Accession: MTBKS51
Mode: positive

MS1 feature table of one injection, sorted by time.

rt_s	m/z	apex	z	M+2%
1059	549.514	9.0e1	-	-
1059	674.663	8.3e1	-	-
1059	621.617	6.9e1	-	-
1059	397.355	6.8e1	-	-
1059	749.550	6.0e1	-	-
1059	744.588	5.6e1	-	-
1059	718.560	5.5e1	-	-
1059	680.715	5.2e1	-	-
1059	426.391	4.9e1	-	-
1059	511.396	4.6e1	-	-
1059	373.237	3.4e1	-	-
1060	540.449	9.2e1	-	-
1060	781.200	8.3e1	-	-
1060	691.529	7.6e1	-	-
1060	589.550	7.2e1	-	-
1060	672.649	6.8e1	-	-
1060	462.399	6.4e1	-	-
1060	553.554	6.4e1	-	-
1060	700.234	6.4e1	-	-
1060	697.587	5.8e1	-	-
1060	413.279	5.0e1	-	-
1060	472.374	3.7e1	-	-
1060	491.427	1.0e2	-	-
1060	467.422	9.6e1	-	-
1060	464.414	8.9e1	-	-
1060	530.458	8.9e1	-	-
1060	624.649	8.2e1	-	-
1060	502.429	7.3e1	-	-
1060	368.306	7.0e1	-	-
1060	394.346	7.0e1	-	-
1060	514.437	6.6e1	-	-
1060	717.577	6.3e1	-	-
1060	779.235	6.0e1	-	-
1060	649.654	5.4e1	-	-
1060	772.244	5.1e1	-	-
1061	615.519	1.2e2	-	-
1061	602.563	1.2e2	-	-
1061	217.108	1.1e2	-	-
1061	451.400	9.9e1	-	-
1061	662.658	9.8e1	-	-
1061	685.597	8.2e1	-	-
1061	408.363	7.7e1	-	-
1061	690.684	6.7e1	-	-
1061	393.314	6.6e1	-	-
1061	554.455	6.2e1	-	-
1061	436.384	6.1e1	-	-
1061	471.369	6.1e1	-	-
1061	731.570	5.7e1	-	-
1061	460.367	5.4e1	-	-
1061	711.623	5.2e1	-	-
1061	773.258	4.9e1	-	-
1061	635.437	4.9e1	-	-
1061	739.629	4.7e1	-	-
1061	659.537	1.0e2	-	-
1061	670.585	9.7e1	-	-
1061	596.621	9.1e1	-	-
1061	525.510	8.6e1	-	-
1061	655.569	7.5e1	-	-
1061	610.532	7.5e1	-	-
1061	446.339	7.3e1	-	-
1061	666.570	4.6e1	-	-
1061	693.504	4.5e1	-	-
1061	716.703	4.3e1	-	-
1061	444.355	4.3e1	-	-
1061	597.613	4.0e1	-	-
1062	495.459	1.1e2	-	-
1062	599.520	9.8e1	-	-
1062	481.443	9.5e1	-	-
1062	607.602	8.7e1	-	-
1062	422.365	6.5e1	-	-
1062	567.570	6.3e1	-	-
1062	583.612	4.8e1	-	-
1062	484.495	4.7e1	-	-
1062	291.256	4.3e1	-	-
1062	549.341	3.8e1	-	-
1062	195.127	3.7e1	-	-
1062	698.610	1.0e2	-	-
1062	584.486	9.6e1	-	-
1062	435.373	7.7e1	-	-
1062	486.401	6.8e1	-	-
1062	173.081	3.6e1	-	-
1063	547.494	1.2e2	-	-
1063	518.467	1.1e2	-	-
1063	567.464	8.1e1	-	-
1063	669.556	6.6e1	-	-
1063	660.510	6.1e1	-	-
1063	547.387	6.0e1	-	-
1063	609.630	5.7e1	-	-
1063	772.262	4.4e1	-	-
1063	259.155	3.7e1	-	-
1063	482.836	3.4e1	-	-
1064	640.557	1.0e2	-	-
1064	451.405	9.8e1	-	-
1064	629.543	9.3e1	-	-
1064	654.572	9.0e1	-	-
1064	682.595	6.2e1	-	-
1064	760.226	5.3e1	-	-
1064	732.572	4.9e1	-	-
1064	427.403	3.9e1	-	-
1064	418.335	3.4e1	-	-
